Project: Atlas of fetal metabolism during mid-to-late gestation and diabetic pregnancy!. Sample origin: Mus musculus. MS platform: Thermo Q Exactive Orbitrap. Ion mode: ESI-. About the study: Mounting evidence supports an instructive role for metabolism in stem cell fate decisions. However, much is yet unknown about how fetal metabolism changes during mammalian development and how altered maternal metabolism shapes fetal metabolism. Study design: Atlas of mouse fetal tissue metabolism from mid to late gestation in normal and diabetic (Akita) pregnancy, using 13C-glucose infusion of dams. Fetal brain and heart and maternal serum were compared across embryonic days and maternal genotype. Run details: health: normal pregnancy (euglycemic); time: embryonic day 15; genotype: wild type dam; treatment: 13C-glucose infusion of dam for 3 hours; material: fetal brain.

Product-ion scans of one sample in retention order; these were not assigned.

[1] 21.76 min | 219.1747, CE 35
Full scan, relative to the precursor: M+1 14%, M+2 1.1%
strong (>30%): 219.1747
weak (<5%): 219.0789 219.1178 219.1385 219.2205 219.2596

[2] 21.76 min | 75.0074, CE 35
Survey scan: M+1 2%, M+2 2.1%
strong (>30%): 75.0073
weak (<5%): 52.2374 59.4256 61.6777 70.6296 71.9129 72.9917 73.0281

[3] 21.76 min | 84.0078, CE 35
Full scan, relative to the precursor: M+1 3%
strong (>30%): 50.3077 53.1505 53.7644 66.3444

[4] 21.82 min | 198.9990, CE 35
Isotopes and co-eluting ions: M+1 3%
strong (>30%): 128.9955
medium (5-30%): 58.9925 68.9943 146.9864 154.9587 172.9756
weak (<5%): 78.9576 132.9828 176.9414 180.9556

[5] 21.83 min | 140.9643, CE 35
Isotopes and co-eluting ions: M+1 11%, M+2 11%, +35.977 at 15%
strong (>30%): 74.9924
medium (5-30%): 75.9933
weak (<5%): 56.9944 140.9648

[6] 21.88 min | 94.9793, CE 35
strong (>30%): 76.9686 94.9793
weak (<5%): 58.9705

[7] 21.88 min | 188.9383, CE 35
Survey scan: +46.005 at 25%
strong (>30%): 56.9944 148.9605 188.9385
medium (5-30%): 59.9839 74.9923 114.9636

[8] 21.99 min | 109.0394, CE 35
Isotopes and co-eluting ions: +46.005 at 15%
strong (>30%): 59.0518 60.3055 62.5834 74.7729 84.4500 91.2434 100.8788

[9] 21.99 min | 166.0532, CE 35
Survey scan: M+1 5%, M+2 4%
strong (>30%): 79.9559 166.0531
medium (5-30%): 68.9944
weak (<5%): 60.9917 80.9638 122.0316 122.9663 140.9767

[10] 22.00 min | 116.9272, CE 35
strong (>30%): 60.9918 72.9682 73.0281 116.9272
medium (5-30%): 59.0124 74.9925 90.9699 99.9245
weak (<5%): 88.0255

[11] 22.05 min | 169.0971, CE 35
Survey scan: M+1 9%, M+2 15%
strong (>30%): 169.0969
medium (5-30%): 94.9918 117.9473 125.0954 127.1712 150.9370

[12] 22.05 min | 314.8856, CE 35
strong (>30%): 296.8731 314.8837
medium (5-30%): 202.1498 274.8918

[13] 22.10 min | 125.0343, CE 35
strong (>30%): 57.9739 65.9971 125.0341

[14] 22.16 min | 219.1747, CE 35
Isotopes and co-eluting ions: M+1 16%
strong (>30%): 219.1747
weak (<5%): 219.0936 219.1401 219.2193 219.2685

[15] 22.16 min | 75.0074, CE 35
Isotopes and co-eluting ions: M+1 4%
strong (>30%): 75.0073
medium (5-30%): 72.9914
weak (<5%): 52.5983 73.0282

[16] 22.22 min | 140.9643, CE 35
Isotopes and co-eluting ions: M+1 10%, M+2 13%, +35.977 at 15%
strong (>30%): 74.9924
medium (5-30%): 75.9932
weak (<5%): 56.9943 140.9644

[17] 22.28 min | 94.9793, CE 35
strong (>30%): 76.9686 94.9793

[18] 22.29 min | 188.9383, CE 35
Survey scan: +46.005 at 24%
strong (>30%): 56.9945 148.9607 188.9384
medium (5-30%): 59.9838 74.9921 114.9635
weak (<5%): 79.9756

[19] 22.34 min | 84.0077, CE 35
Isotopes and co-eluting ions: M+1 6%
strong (>30%): 50.5428 51.2564 53.6964 54.8713 71.3370

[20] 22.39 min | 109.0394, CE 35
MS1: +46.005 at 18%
strong (>30%): 50.8405

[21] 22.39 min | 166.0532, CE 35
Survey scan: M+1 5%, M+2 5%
strong (>30%): 79.9559 166.0531
medium (5-30%): 68.9944 122.9663
weak (<5%): 60.9918 80.9637 140.9767

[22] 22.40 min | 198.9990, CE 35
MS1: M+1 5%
strong (>30%): 128.9955
medium (5-30%): 58.9925 68.9944 146.9861 154.9587 172.9760
weak (<5%): 78.9576 130.9914 132.9829 180.9557

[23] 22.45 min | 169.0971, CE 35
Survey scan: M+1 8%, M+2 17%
strong (>30%): 169.0971
medium (5-30%): 71.0125 82.0283 94.9916 125.0956

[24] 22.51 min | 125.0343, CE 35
strong (>30%): 53.1737 70.7778 90.8261 106.6778 125.0341

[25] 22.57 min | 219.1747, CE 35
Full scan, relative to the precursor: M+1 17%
strong (>30%): 219.1747
weak (<5%): 78.9577 192.9739

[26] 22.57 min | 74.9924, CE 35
strong (>30%): 74.9924
weak (<5%): 53.9087 59.7421 60.8029 71.7180 72.9918 73.0282

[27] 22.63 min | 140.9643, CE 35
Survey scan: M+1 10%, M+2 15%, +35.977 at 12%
strong (>30%): 74.9924
medium (5-30%): 75.9932
weak (<5%): 140.9646

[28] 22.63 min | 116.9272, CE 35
strong (>30%): 60.9917 116.9272
medium (5-30%): 72.9683 73.0281 74.9923 99.9244
weak (<5%): 59.0123 87.9629 90.9699 97.0463

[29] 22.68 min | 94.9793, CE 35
strong (>30%): 76.9686 94.9792

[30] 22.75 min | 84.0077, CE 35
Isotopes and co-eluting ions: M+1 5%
strong (>30%): 51.0994 60.9412 75.8086 80.7365

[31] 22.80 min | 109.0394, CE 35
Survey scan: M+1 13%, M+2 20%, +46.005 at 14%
strong (>30%): 56.6281 61.3586 72.5514 84.0364 91.2413 93.8610 97.3287

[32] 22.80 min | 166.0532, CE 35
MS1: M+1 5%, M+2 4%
strong (>30%): 79.9559 166.0531
medium (5-30%): 68.9944 122.9662
weak (<5%): 60.9917 80.9638 122.0317 140.9767

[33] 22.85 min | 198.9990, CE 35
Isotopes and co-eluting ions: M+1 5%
strong (>30%): 128.9955
medium (5-30%): 58.9925 68.9944 146.9864 154.9588
weak (<5%): 180.9418

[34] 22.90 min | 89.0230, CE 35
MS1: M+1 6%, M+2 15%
strong (>30%): 89.0230
weak (<5%): 59.0126 68.0401 71.0124 73.0101

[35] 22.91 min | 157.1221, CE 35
strong (>30%): 90.9699 157.1222
medium (5-30%): 113.0594 134.9720
weak (<5%): 74.9923 128.9198

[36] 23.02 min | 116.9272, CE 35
strong (>30%): 60.9917 116.9270
medium (5-30%): 72.9683 73.0281 99.9245
weak (<5%): 54.9462 54.9935 66.0178 74.9922 99.0074 113.1284

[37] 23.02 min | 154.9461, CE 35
strong (>30%): 154.9463
weak (<5%): 63.0751 86.8964 95.9490 152.0697

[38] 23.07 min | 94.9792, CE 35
strong (>30%): 76.9686 94.9792

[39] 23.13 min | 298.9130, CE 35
strong (>30%): 280.9029
medium (5-30%): 214.9123 232.9244 298.9124
weak (<5%): 137.0475 140.9165

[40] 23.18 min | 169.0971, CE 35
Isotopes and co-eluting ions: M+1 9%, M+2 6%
strong (>30%): 169.0969
medium (5-30%): 62.0446 71.0123 125.0954

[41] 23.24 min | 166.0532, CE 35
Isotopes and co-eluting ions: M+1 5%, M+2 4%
strong (>30%): 79.9559 166.0531
medium (5-30%): 68.9944
weak (<5%): 60.9917 80.9637 122.9661 140.9771

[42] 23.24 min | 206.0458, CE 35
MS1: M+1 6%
strong (>30%): 166.0532
medium (5-30%): 79.9559

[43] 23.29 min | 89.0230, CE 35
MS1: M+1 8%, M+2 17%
strong (>30%): 89.0231
weak (<5%): 54.6600 56.4113 73.6146 81.9778

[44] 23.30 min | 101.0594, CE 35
strong (>30%): 57.0332 59.0126 59.0237
medium (5-30%): 59.0488

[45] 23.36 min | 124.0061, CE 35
strong (>30%): 79.9559 124.0060
medium (5-30%): 81.0158 111.9260

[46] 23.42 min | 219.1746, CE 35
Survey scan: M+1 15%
strong (>30%): 219.1748
weak (<5%): 133.0644

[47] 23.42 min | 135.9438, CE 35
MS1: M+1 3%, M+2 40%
strong (>30%): 109.9407 135.9438

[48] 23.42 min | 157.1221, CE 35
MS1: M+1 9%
strong (>30%): 157.1222
medium (5-30%): 90.9699 113.0594
weak (<5%): 54.0159 61.9700 100.9804

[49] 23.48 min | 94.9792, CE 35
strong (>30%): 76.9686 94.9792

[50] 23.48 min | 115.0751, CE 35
strong (>30%): 71.0125 115.0750
medium (5-30%): 68.9942 71.0487

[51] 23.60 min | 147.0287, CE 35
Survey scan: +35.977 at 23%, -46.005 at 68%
strong (>30%): 50.7179 58.1052 61.1512 91.2430 147.0279

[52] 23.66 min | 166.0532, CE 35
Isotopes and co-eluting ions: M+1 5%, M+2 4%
strong (>30%): 79.9559 166.0531
medium (5-30%): 68.9944
weak (<5%): 80.9637 122.9661

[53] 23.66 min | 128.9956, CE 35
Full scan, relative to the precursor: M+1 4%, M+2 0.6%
strong (>30%): 58.9925 68.9944 128.9956
medium (5-30%): 85.0280
weak (<5%): 57.0328 83.0487

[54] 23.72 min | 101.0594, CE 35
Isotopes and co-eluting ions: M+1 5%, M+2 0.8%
strong (>30%): 57.0332 59.0125 59.0236
medium (5-30%): 59.0489

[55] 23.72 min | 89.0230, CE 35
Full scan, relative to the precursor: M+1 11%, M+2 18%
strong (>30%): 89.0230
weak (<5%): 62.0426 71.0125

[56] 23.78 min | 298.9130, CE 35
strong (>30%): 280.9025
medium (5-30%): 214.9142 232.9241 298.9132
weak (<5%): 126.0387

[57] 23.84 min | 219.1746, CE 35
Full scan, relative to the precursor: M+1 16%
strong (>30%): 219.1747
weak (<5%): 219.0838 219.1161 219.2100 219.2535

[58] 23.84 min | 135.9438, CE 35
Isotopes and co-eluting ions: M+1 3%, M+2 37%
strong (>30%): 109.9407 135.9437

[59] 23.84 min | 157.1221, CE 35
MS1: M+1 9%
strong (>30%): 157.1222
medium (5-30%): 113.0592
weak (<5%): 55.0788 67.0843 90.9702

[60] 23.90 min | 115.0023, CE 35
strong (>30%): 71.0125
medium (5-30%): 68.9944 71.0489 93.8939 115.0025
